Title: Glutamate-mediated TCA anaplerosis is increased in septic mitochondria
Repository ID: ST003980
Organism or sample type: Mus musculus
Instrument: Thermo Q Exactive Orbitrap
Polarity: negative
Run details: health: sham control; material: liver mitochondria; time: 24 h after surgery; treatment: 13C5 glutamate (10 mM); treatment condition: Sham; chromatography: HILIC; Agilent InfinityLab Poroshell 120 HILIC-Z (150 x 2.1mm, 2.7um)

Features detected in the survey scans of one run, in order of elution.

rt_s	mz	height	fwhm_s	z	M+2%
1378	517.424	8.3e5	14	1	7
1379	168.990	4.1e6	2	-	-
1380	159.107	2.3e5	10	-	-
1381	321.045	8.6e5	6	1	5
1382	146.988	4.4e5	2	-	-
1382	209.167	2.2e6	4	-	-
1382	154.088	1.6e6	8	1	-
1383	201.125	1.2e6	12	1	-
1383	168.994	5.0e5	3	-	-
1383	101.002	3.1e5	8	-	-
1383	426.967	4.4e6	5	1	-
1383	448.949	1.2e6	5	1	-
1383	146.988	1.2e6	6	-	-
1383	86.061	2.7e5	15	-	-
1383	395.073	2.3e5	8	1	-
1383	458.990	2.0e5	8	-	-
1383	477.186	2.0e5	7	-	-
1384	294.983	3.1e6	8	1	-
1384	376.987	8.6e5	8	1	-
1384	556.119	2.7e5	5	-	-
1385	290.198	2.0e5	29	-	-
1387	229.145	2.6e5	20	1	-
1387	390.287	2.1e5	15	-	-
1391	99.009	2.1e5	186	-	-
1391	196.135	2.7e6	11	1	-
1391	110.976	2.6e6	91	-	-
1391	89.025	7.1e5	171	-	-
1391	75.009	6.8e5	190	-	-
1391	280.160	3.0e5	98	-	-
1392	369.277	5.3e5	12	1	-
1392	142.124	4.5e5	16	-	-
1393	103.040	4.0e6	16	-	-
1393	352.248	3.3e5	16	-	-
1394	191.156	3.4e5	14	-	-
1394	226.146	3.0e6	14	1	-
1394	271.248	1.1e6	15	1	-
1394	261.135	2.0e5	13	-	-
1395	182.083	2.4e5	11	-	-
1396	274.203	5.8e5	15	1	-
1398	103.040	3.5e6	4	-	-
1399	173.130	2.1e5	184	-	-
1400	209.130	1.9e6	9	1	-
1401	212.980	3.6e6	18	-	-
1401	185.130	3.1e5	11	1	-
1404	185.119	5.4e5	14	1	-
1404	284.224	5.6e5	15	1	-
1405	228.161	2.2e6	9	1	-
1407	231.115	4.2e5	7	1	-
1407	285.256	4.1e5	36	1	-
1407	249.125	2.7e5	7	1	-
1408	103.040	3.9e6	4	-	-
1409	258.136	4.7e5	8	1	-
1410	199.044	2.8e5	6	-	-
1410	241.107	2.7e6	88	-	-
1412	499.413	2.8e6	15	1	5
1412	375.280	2.7e6	12	1	31
1412	385.308	6.6e5	14	1	-
1412	443.351	4.2e5	15	1	-
1412	402.299	2.4e5	15	-	-
1413	214.146	2.1e5	14	-	-
1413	343.261	2.0e5	9	1	-
1415	354.285	3.9e5	8	-	-
1415	224.130	3.2e5	11	1	-
1416	169.087	2.3e5	9	-	-
1417	228.125	1.1e6	7	1	-
1420	552.440	5.2e5	6	1	-
1421	73.030	1.2e6	4	1	-
1421	294.133	1.5e6	7	1	-
1421	376.137	4.1e5	7	1	-
1422	173.119	4.5e5	7	-	-
1423	213.114	3.9e5	5	1	-
1424	200.130	3.8e5	15	1	-
1425	269.046	3.4e5	6	1	-
1426	353.282	1.8e6	9	-	-
1427	201.114	8.8e5	17	1	-
1427	127.077	2.5e5	18	-	-
1428	103.040	4.3e6	13	-	-
1428	245.140	5.6e5	13	1	-
1428	244.986	2.1e5	6	-	-
1428	256.156	2.0e5	8	-	-
1428	128.108	2.9e6	2	-	-
1429	270.172	2.5e5	13	-	-
1430	226.139	4.3e5	8	-	-
1430	226.137	2.1e5	7	-	-
1431	170.119	8.2e5	9	1	-
1431	472.156	2.4e5	9	-	-
1432	390.152	1.3e6	8	1	-
1432	453.299	6.6e5	6	1	-
1432	227.143	4.7e5	8	1	-
1432	566.456	4.6e5	8	1	-
1432	311.123	2.8e5	9	-	-
1432	388.272	2.5e5	9	1	-
1432	352.175	2.3e5	9	1	-
1433	475.281	1.1e6	6	1	-
1433	408.238	6.1e5	8	1	-
1433	386.256	2.6e5	9	1	-
1433	139.077	3.4e6	3	-	-
1434	254.141	3.4e5	9	1	-
1434	126.093	2.0e5	8	-	-
1434	436.221	3.8e5	8	1	-
1434	226.153	2.7e5	8	-	-
1434	296.188	2.7e5	8	-	-
1436	299.027	2.8e5	8	-	-
1437	281.188	2.1e5	10	1	-
1439	197.119	2.7e5	11	-	-
1440	211.129	2.6e5	3	-	-
1440	129.092	2.3e5	29	-	-
1441	97.066	3.0e5	15	-	-
1442	140.080	3.6e6	14	1	-
1442	110.976	2.3e6	9	-	-
1442	293.138	6.6e5	15	1	-
1442	71.050	2.5e5	13	-	-
1444	318.185	3.0e5	9	1	35
1444	509.362	1.9e5	10	1	-
1444	211.130	2.3e5	13	-	-
1445	194.156	7.0e5	9	1	-
1445	342.229	5.6e5	9	1	-
1445	139.080	2.1e5	6	-	-
1445	111.082	2.1e5	45	-	-
1446	213.141	2.9e5	15	-	-
1446	213.139	2.5e5	14	-	-
1446	139.080	2.4e5	4	-	-
1446	99.045	2.3e5	14	-	-
1446	211.140	2.2e5	15	-	-
1446	85.030	2.3e6	15	1	-
1448	241.157	2.1e5	8	-	-
1449	230.987	2.7e5	5	-	-
1451	215.129	7.8e5	8	1	-
1451	185.119	6.3e5	13	-	-
1451	276.128	2.3e5	6	-	-
1454	196.098	1.2e6	9	1	-
1455	257.083	3.2e5	6	1	-
1456	125.097	9.2e5	61	-	-
1456	243.172	9.0e5	12	1	-
1458	399.324	3.8e6	18	-	-
1458	207.151	3.9e5	10	1	-
1458	200.166	3.7e5	9	1	-
1459	339.303	3.6e6	16	1	3
1459	266.177	1.7e6	8	1	-
1459	353.282	7.2e5	10	1	-
1459	499.413	4.6e5	15	-	-
1459	377.277	2.4e5	13	-	-
1459	288.183	4.0e6	10	1	-
1459	231.115	3.9e5	7	1	-
1460	249.125	4.3e5	6	1	-
1460	282.172	2.4e5	9	-	-
1460	204.104	2.3e5	6	-	-
1461	400.328	9.1e5	18	1	-
1461	264.138	4.5e5	7	1	29
1461	443.351	2.3e5	14	1	-
1461	343.261	1.9e6	11	1	-
1461	375.280	7.5e5	16	-	-
1461	283.240	6.0e5	11	1	-
1462	212.166	8.6e5	11	-	-
1463	221.083	3.0e5	12	-	-
1463	355.261	8.9e5	12	1	-
1464	295.240	2.3e5	12	1	-
1465	103.040	4.0e6	121	-	-
1465	110.976	3.0e6	51	-	-
1465	223.021	2.3e6	174	-	-
1465	227.130	1.2e6	6	1	-
1465	215.129	9.1e5	7	1	-
1465	209.068	7.5e5	81	-	-
1465	214.146	2.3e5	18	-	-
1465	237.112	2.0e5	6	-	-
1465	300.255	2.4e6	10	1	-
1465	280.160	3.9e5	124	-	-
1465	140.108	3.3e5	60	-	-
1466	339.182	2.1e5	5	1	-
1466	358.261	4.1e5	9	-	-
1468	217.165	2.0e5	13	-	-
1470	216.161	1.7e6	13	-	-
1471	345.017	4.8e5	107	-	-
1471	263.013	4.5e5	90	-	-
1472	230.177	4.8e5	12	-	-
1475	217.145	7.3e5	8	-	-
1475	242.177	1.3e6	8	1	-
1476	284.252	2.1e5	2	-	-
1476	206.119	2.5e5	11	-	-
1477	170.155	1.0e6	9	1	-
1477	129.092	5.9e5	8	1	-
1477	513.429	2.3e5	9	1	-
1478	324.144	7.9e5	8	1	-
1478	366.264	3.7e6	9	1	-
1478	240.161	1.1e6	9	1	-
1478	208.135	7.8e5	11	1	-
1478	569.528	2.9e5	6	1	-
1479	591.510	2.1e5	5	1	-
1479	448.267	9.0e5	8	1	-
1479	446.387	2.3e5	8	1	-
1479	466.353	1.9e5	9	1	-
1480	494.336	3.8e5	9	1	-
1480	285.257	2.1e5	6	-	-
1480	144.103	4.8e5	15	-	-
1481	297.219	3.7e5	8	1	-
1483	353.282	9.2e5	10	1	-
1483	87.045	4.3e6	2	-	-
1483	241.157	4.5e5	8	-	-
1484	300.255	2.4e6	9	1	-
1484	223.096	6.4e5	8	1	-
